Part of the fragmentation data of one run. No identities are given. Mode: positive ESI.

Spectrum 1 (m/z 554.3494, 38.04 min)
strong (>30%): 216.9430
medium (5-30%): 537.5445 536.5320 360.3667

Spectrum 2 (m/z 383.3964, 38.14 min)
strong (>30%): 365.2978 323.1978 285.2828
medium (5-30%): 366.2567 351.2954 347.3489 339.2210 338.2975 337.2961 327.1622 325.2836 324.3278 309.2387 305.1930 299.2206 295.1495 284.3446 281.2278 271.1264 269.8534 191.1771 123.1233

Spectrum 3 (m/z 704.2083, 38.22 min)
strong (>30%): 686.7118 685.7569 669.0873 447.1484 446.1883 445.2136 431.1374 373.1301 371.1606 183.9834
medium (5-30%): 667.8026 660.2916 644.4824 643.4980 618.9527 430.2170 429.1746 372.1368 357.0198 299.1126 297.0536 222.9610

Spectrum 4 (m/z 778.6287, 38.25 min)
strong (>30%): 441.3141
medium (5-30%): 760.7557 734.4286 694.3659 637.6981 593.7021 360.4070
weak (<5%): 761.6242 743.6572 742.7643 735.6187 721.5051 720.6552 718.7648 717.2081 715.6763 693.2682 662.9308 654.6838 592.6802 184.0886

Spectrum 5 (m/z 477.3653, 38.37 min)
strong (>30%): 460.2774 459.3328
medium (5-30%): 442.3345 441.3563 433.3995 421.3593 419.3582 418.2714 417.2490 415.3534 392.0852
weak (<5%): 445.3104 434.4670 432.7744 391.3775 390.4164 379.3044 363.3546 319.3876 308.3528 305.1837 123.0475

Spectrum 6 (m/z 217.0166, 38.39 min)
strong (>30%): 199.1176 173.0486 157.0331 155.1304
medium (5-30%): 175.9697 157.8105 115.0346 110.9735
weak (<5%): 175.0509 161.1356 135.1646 133.0450 130.0374 119.1207 114.0531 95.0507

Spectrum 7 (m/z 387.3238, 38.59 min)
strong (>30%): 201.1081
medium (5-30%): 370.4008 369.4265 219.1066 202.0941 173.1366
weak (<5%): 352.3873 328.3254 327.2249 303.1614

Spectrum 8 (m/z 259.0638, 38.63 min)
strong (>30%): 242.1255 241.1578 217.1029 199.1247
medium (5-30%): 230.1920 215.2038 203.1103 201.1497 189.2138 186.7853 185.0744 177.1476 175.0909 173.8764 169.1935 166.9999 163.0900 157.0409 144.9608 135.1249 128.9163 59.0843

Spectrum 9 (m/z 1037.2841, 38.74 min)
strong (>30%): 1020.9217 1019.8516 1015.3823 1007.0784 977.5881 961.6104 952.8911 951.7161
medium (5-30%): 1005.8682 998.9540 979.0856 976.6483 974.8167 937.3201 928.9462 895.1987 867.4525 781.6563 692.5100 465.4974 397.4582 339.2472

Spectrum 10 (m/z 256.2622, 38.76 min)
strong (>30%): 239.1858 238.1575 214.1498 196.2069
medium (5-30%): 228.2322 224.2745 222.2287 221.2640 220.1785 215.1282 210.1397 197.1775 194.2430 170.0490 156.1194 138.9441 111.0850 94.0868
weak (<5%): 182.0282 170.9320 167.1826 141.0371

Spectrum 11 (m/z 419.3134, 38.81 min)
strong (>30%): 293.1121 275.0638 127.0186
medium (5-30%): 289.1080 261.0463 148.9512 141.0727 113.0236 85.0525 71.0363
weak (<5%): 401.3611 307.2756 279.1147 166.9804 99.0662

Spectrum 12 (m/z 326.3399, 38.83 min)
strong (>30%): 309.1917 308.1775 267.0844 266.1053 251.0664
medium (5-30%): 291.2965 290.1538 284.1320 283.1528 281.2761 269.1025 268.0490 249.1900 244.0375 241.0914 238.1579 206.1846 183.0641 175.0745 155.1014 152.0728 123.0187

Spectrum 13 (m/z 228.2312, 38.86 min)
strong (>30%): 211.1256 210.1465 169.9962 168.0918 128.0583
medium (5-30%): 193.1359 185.0629 182.1200 175.1709 144.1123 125.0092 116.0177 111.9796 109.0244 102.0317 95.0362
weak (<5%): 200.2097 187.2420 128.8293 127.0863 89.0529 88.0341

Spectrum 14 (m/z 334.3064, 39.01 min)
strong (>30%): 317.1866 316.3072
medium (5-30%): 304.7360 298.1644 292.2652 290.0055 288.1378 275.9961 274.1164 272.9038 250.3137 248.9122 234.1769 207.2654 200.1516 193.0004 180.1430 178.1553 170.1762 148.8874 139.1298 115.0878

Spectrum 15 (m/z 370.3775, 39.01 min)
strong (>30%): 195.0356
medium (5-30%): 352.3561 329.0059 310.9952 268.9495 116.9674
weak (<5%): 353.0440 300.3257 295.0019 192.8972 159.0142 128.9528

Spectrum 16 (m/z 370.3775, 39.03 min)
strong (>30%): 353.2847 352.3783 328.9832
medium (5-30%): 342.2239 324.3367 313.1720 311.0372 310.2711 309.2957 300.3751 296.3061 295.0773 288.9965 288.0789 284.9723 282.3184 269.0840 195.0549 160.9786 111.1495
weak (<5%): 340.3460 334.3166

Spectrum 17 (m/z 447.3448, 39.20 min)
strong (>30%): 431.1862 429.3907 307.2703 289.1467 141.0829
medium (5-30%): 430.3528 421.8980 419.4371 403.7849 401.3925 389.1772 387.2859 365.1074 362.1027 341.3207 195.1488 133.1037 99.0446
weak (<5%): 402.8842 388.0475 331.2676 253.2021

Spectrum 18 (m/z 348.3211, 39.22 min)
strong (>30%): 340.3156 331.2152 330.2012 313.2649 307.2071 306.1446 289.1633 288.1093 263.8680 230.0021
medium (5-30%): 332.0880 305.0573 303.2998 290.0489 262.9350 261.1866 219.0862 193.1810 179.1956 175.1662 139.0345 137.0977

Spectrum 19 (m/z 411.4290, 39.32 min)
strong (>30%): 394.2950 393.3589 351.3485 217.0439
medium (5-30%): 375.4373 369.2785 353.2374 352.3929 345.3118 337.2778 333.3632 329.3654 327.0468 326.3167 323.2961 279.1677 271.1399 267.2426 239.2633 218.1112 165.1041 100.1107

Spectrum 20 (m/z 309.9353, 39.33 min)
strong (>30%): 293.2851 275.2710 226.2153 184.1688 158.1489 148.0290 142.1233 139.1116 128.9529 123.1165 121.1006 114.0912 111.1168 109.1004 97.1008 96.9429 95.0846

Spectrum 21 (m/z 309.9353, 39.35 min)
strong (>30%): 292.2483 291.2845
medium (5-30%): 281.7262 277.2509 274.3009 265.3161 254.2393 250.1429 249.1544 247.2094 235.2178 231.1545 224.9910 212.2060 195.1870 193.1880 181.1507 177.1303 156.1845 124.9468 123.1245 97.1117

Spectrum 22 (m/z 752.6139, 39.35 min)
strong (>30%): 283.2621 171.1374
medium (5-30%): 227.1994 184.0729
weak (<5%): 673.4897 647.6997 634.6006 586.9615 545.6157 529.1390 488.2998 360.0201 304.7683 206.8078 185.0758 170.8961 106.9862

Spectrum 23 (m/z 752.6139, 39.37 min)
strong (>30%): 734.8083 441.4078 283.2659
medium (5-30%): 735.7045 721.7715 709.7778 708.9658 694.5745 693.7382 692.4907 628.6437 392.3925 171.0663
weak (<5%): 695.4072 668.4577 667.6439 655.6436 654.6310 611.6356 421.1990 390.1409 227.2440

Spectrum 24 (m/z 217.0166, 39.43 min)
strong (>30%): 199.1285 173.0435 156.9909 155.0769
medium (5-30%): 175.9700 175.0512
weak (<5%): 199.8917 189.1654 188.1851 158.0102 135.0776 133.0601 129.9942 119.0343 115.0461 111.0833

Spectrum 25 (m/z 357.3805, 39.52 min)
strong (>30%): 339.3135
medium (5-30%): 341.3099 328.7693 321.1063 312.1878 311.2102 297.2595 272.0418 269.0926 128.9106 83.1021
weak (<5%): 338.0550 300.0410 299.2511 283.2433 230.2179 221.2575 209.0411 197.1506 196.1584 176.0874 97.0592

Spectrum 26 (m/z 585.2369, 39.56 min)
strong (>30%): 568.2555 567.6132 211.1267
medium (5-30%): 339.9693
weak (<5%): 565.9667 525.4219

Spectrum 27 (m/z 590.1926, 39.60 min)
strong (>30%): 573.4641 572.5206 571.6710
medium (5-30%): 581.2484 555.3398 554.5913 532.3150 531.4736 512.5868 505.0146
weak (<5%): 553.5888 530.6535 529.5621 515.4310 506.2575 498.2596 475.3642 427.4789 335.3362 323.2937 255.1535 249.1445

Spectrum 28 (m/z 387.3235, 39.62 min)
strong (>30%): 387.3221 201.0594
medium (5-30%): 369.2925 219.0461 202.1363 172.9969
weak (<5%): 370.2457 327.1353

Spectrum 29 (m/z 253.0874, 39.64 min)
strong (>30%): 235.1971 211.0290 195.0285 193.0723
medium (5-30%): 236.2012 225.2594 217.1549 196.1882 193.9369 151.1310 138.0513 59.0168
weak (<5%): 212.0456 207.2250 179.0780 178.1922 177.0887 169.0212 152.9286 139.1399 123.0521 111.1483

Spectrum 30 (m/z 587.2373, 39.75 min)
strong (>30%): 570.0174
medium (5-30%): 570.7145 568.4939 474.4872 341.9775 211.0931
weak (<5%): 527.5500 503.5250 501.8909 475.4475 447.4707 419.3021 340.0044 213.2212 195.1380 138.9496

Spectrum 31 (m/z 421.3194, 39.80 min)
strong (>30%): 403.3831 277.1793 276.2263 128.0999 126.9430
medium (5-30%): 404.4528 379.3997 362.9792 361.3409 355.3961 347.2849 339.1228 295.3063 294.3467 275.1470 262.1938 155.0531 151.0350 149.9760 148.9699 129.0657 85.1168

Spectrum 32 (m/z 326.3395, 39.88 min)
strong (>30%): 326.3352
medium (5-30%): 309.2870 308.2314 266.1328 250.9325
weak (<5%): 291.3151 290.2519 280.1853 268.7502 267.0656 265.1873 244.9530 240.9632 210.1092 208.0682 206.1002 183.1274 177.2209 175.0772 136.8318 123.0543 97.0163

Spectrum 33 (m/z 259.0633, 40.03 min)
strong (>30%): 241.1823 156.9653
medium (5-30%): 231.2671 229.1056 217.1730 215.2504 203.1446 201.2549 199.2275 189.2227 185.0411 128.1033 126.0139
weak (<5%): 217.8664 201.9453 191.1765 171.1858 111.1240

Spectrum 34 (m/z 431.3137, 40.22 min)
strong (>30%): 208.9527 149.0229 98.9836
medium (5-30%): 427.1867 413.3758 401.9543 396.3397 395.3509 373.9539 372.9578 368.7090 343.0125 320.9161 311.2940 239.7359 213.1614 210.9500 206.9777 202.9512 164.9216 128.9529 125.1322

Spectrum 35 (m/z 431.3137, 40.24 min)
strong (>30%): 414.3849 413.3752 343.0684 321.0564 319.0434 311.3619 307.2111 289.1266 141.0432 125.1369
medium (5-30%): 373.0915 371.2628 347.1681 342.1509 341.1936 312.3810 291.1674 275.2078 273.1985 208.9428 149.0489 85.0850

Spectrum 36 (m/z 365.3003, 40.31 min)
strong (>30%): 365.3034
medium (5-30%): 347.3314 151.1478 128.9528 95.0848
weak (<5%): 348.3344 347.2833 329.3252 210.7766 137.1322 123.1170 113.0588 106.8793

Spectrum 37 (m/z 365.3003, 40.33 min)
strong (>30%): 348.3622 347.3229
medium (5-30%): 330.3624 329.3156 328.0857 305.3422 303.3632 263.2920 253.2484 179.1873 151.1156 121.0639
weak (<5%): 323.1880 319.3646 293.1939 262.3124 208.2480 207.0995 185.1227 165.1845 128.9114 97.1258

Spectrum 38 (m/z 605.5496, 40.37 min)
strong (>30%): 588.4014 587.4601 545.3745 265.2961
medium (5-30%): 597.2942 570.4337 569.5096 559.5596 549.4030 547.2351 546.4938 531.6210 521.5393 520.7851 519.9837 517.3275 489.2764 364.2522 321.2197 267.2573 149.0980 137.0349

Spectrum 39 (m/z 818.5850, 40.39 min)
strong (>30%): 633.6841
medium (5-30%): 801.6928 800.6581 759.7902 506.3682 184.0492
weak (<5%): 794.6856 784.8641 774.8652 758.6230 733.9304 677.7239 634.7009 619.6370 505.4237 479.0740 459.2476 432.3496

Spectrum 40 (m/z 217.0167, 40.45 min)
strong (>30%): 199.1469 173.0507 157.0539 155.0434
medium (5-30%): 176.0684 158.1003 147.1950 111.0228
weak (<5%): 200.2191 192.7730 189.2049 185.1203 175.0978 160.9925 133.0120 121.1112 115.0505 114.1037

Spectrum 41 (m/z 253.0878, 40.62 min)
strong (>30%): 235.1230 210.9775 194.9695 193.0433
medium (5-30%): 236.1634 217.1631 207.2052 196.2200 179.1526 176.9980 174.9437 169.0385 137.9588 137.0885 123.0763
weak (<5%): 225.1708 209.1637 189.1572 161.0790 150.9503 147.0959 98.0704

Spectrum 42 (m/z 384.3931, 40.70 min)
strong (>30%): 384.3884 323.3293 103.0748
medium (5-30%): 366.3753 319.2600 164.9202 128.9699 128.9532

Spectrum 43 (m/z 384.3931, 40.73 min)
strong (>30%): 367.2951 366.3245 337.1240 323.3215 102.9704
medium (5-30%): 376.0862 356.3740 348.2053 343.1322 342.3281 341.1819 339.2990 338.3320 325.1612 324.1641 303.1932 299.1307 297.3212 269.2052 174.9743 128.8977
weak (<5%): 310.3622

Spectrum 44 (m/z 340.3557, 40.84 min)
strong (>30%): 284.2557
medium (5-30%): 323.2869 322.2476 295.7002 280.3163 268.2087 267.1456 96.9117
weak (<5%): 304.3714 299.3109 298.3578 294.3470 281.1829 266.2953 255.1404 195.2151 154.0194 153.1127 149.1246 138.1670 111.9546 111.0410

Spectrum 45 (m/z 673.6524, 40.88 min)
strong (>30%): 348.3225 184.0727
medium (5-30%): 356.8819 346.1865 247.2142 227.9781 153.0241 138.9439 128.9537 117.9746 103.1364 102.1351

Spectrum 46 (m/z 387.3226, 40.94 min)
strong (>30%): 201.0547
medium (5-30%): 369.3943 243.2114 219.0485 202.0405 173.0357
weak (<5%): 370.2886 368.7312 327.2114 313.3163 217.0718

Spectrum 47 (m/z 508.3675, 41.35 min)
strong (>30%): 314.3681
medium (5-30%): 491.4505 490.4687
weak (<5%): 451.1224 450.0914 448.1059

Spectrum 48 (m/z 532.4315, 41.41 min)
strong (>30%): 515.4457 514.4722 433.4411
medium (5-30%): 522.0054 497.3998 496.4417 488.7836 475.1695 472.4400 471.4620 459.4288 455.6911 451.0505 448.0020 447.1609 444.3728 432.4070 378.6751 352.3587 286.1689 270.1443 197.0618

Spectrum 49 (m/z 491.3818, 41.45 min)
strong (>30%): 473.4109
medium (5-30%): 474.3616 456.0421 455.0941 449.7941 447.0786 445.5027 431.3213 405.9790 239.1349 220.9661
weak (<5%): 435.3036 432.0615 429.5284 417.2995 393.2219 371.2206 333.3928 285.2906 270.1555 247.2580 180.2021

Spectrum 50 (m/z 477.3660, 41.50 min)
strong (>30%): 460.3439 459.4395
medium (5-30%): 461.5191 449.3690 435.4403 420.0338 419.2698 418.3578 417.2769 415.3159 364.9506
weak (<5%): 469.5741 434.3229 433.6815 423.2667 421.3822 414.2740 395.0443 393.0154 377.7426 249.1355 109.0579

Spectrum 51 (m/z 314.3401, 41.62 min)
strong (>30%): 296.3050
medium (5-30%): 297.2486

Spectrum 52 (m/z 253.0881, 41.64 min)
strong (>30%): 235.0730 210.9403 195.0341 192.9900 59.0185
medium (5-30%): 236.2064 217.1584 207.1889 197.1185 178.1774 176.9685 175.0234 169.0228 138.0759 125.0264
weak (<5%): 225.2284 194.0526 189.0661 165.0581 150.9556 122.9557 109.0954

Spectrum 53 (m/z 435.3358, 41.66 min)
strong (>30%): 417.3722 277.1195 276.1727 128.1219 127.1258 85.1056
medium (5-30%): 418.3664 377.4134 375.1872 369.4049 350.9897 322.9349 309.2442 308.3049 295.2290 294.3365 291.2361 290.1179 289.1531 274.9767 142.1508 141.0668

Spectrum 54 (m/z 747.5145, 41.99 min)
strong (>30%): 184.0727
medium (5-30%): 463.2202 185.0763
weak (<5%): 721.6726

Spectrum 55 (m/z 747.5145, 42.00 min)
strong (>30%): 730.5530 729.5709 463.2540 183.9821
medium (5-30%): 709.1476 690.4830 688.6293 687.6969 663.5535 649.5950 643.6915 624.8003 606.5671 575.7283 561.6111 465.3443 464.1986 439.2649 390.3633 339.4114 221.1809 185.1151

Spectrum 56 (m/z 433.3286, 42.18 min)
strong (>30%): 307.1608 293.1262 289.1428 275.0662 141.0399 127.0077 85.0424
medium (5-30%): 415.4542 148.9604 99.0305
weak (<5%): 322.9157 321.0228 166.9529 83.0288

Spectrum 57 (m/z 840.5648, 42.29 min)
strong (>30%): 840.5526 822.6124 655.6054 510.3251
medium (5-30%): 823.5746 811.1010 806.6762 782.6280 781.6633 756.1273 755.2700 753.7765 739.6624 734.8903 641.7107 633.8188 509.2524 485.3058 463.2832 437.3470 207.9736 184.0038

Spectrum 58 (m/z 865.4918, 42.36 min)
strong (>30%): 509.2428 463.2296
medium (5-30%): 847.5083 527.3611 510.2236 464.2406
weak (<5%): 848.5881 481.2709

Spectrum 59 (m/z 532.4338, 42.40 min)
strong (>30%): 515.4246 514.4783 433.4197
medium (5-30%): 523.7515 516.4622 496.3488 488.3578 474.7780 473.4615 472.5792 450.8431 448.0593 446.8365 432.7719 321.3528 251.7275
weak (<5%): 491.4463 489.8633 486.4695 458.4865 444.4326 231.2638

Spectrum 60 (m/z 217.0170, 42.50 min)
strong (>30%): 199.0075 173.0692 156.9934 154.9876
medium (5-30%): 175.9768 174.9496 158.0179 147.0823 115.0078 111.0619
weak (<5%): 200.0139 159.1526 123.0721 72.9626

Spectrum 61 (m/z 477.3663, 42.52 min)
strong (>30%): 460.3766 459.3953
medium (5-30%): 441.3893 435.3971 421.3211 419.4272 418.4602 417.2805 403.3035 393.2450 392.0851 239.1562
weak (<5%): 468.9431 433.1826 431.3482 420.3977 414.8977 412.4771 389.3674 335.2547 333.0980 283.2945

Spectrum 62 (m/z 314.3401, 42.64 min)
strong (>30%): 296.2946
medium (5-30%): 297.2408
weak (<5%): 272.1416

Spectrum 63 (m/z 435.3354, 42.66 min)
strong (>30%): 417.3227 377.4189 291.1945 290.0938 289.0980 277.1191 276.1195 142.0258 140.9947 127.9730 126.9361 85.0764
medium (5-30%): 418.3925 369.3624 322.9987 309.2209 295.1400 294.1916 275.0907 151.0445 99.0475 86.0461

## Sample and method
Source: Homo sapiens
Mass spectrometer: LTQ Orbitrap Velos
Study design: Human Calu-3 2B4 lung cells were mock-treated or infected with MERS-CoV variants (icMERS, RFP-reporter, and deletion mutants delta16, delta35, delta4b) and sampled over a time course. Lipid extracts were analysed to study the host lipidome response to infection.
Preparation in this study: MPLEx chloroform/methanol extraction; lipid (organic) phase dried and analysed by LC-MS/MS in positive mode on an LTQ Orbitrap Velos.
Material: Calu-3 2B4 cells
Treatment: MERS-CoV delta35 mutant infection
Time: 0 hours
Method: lipidomics, positive mode
Title: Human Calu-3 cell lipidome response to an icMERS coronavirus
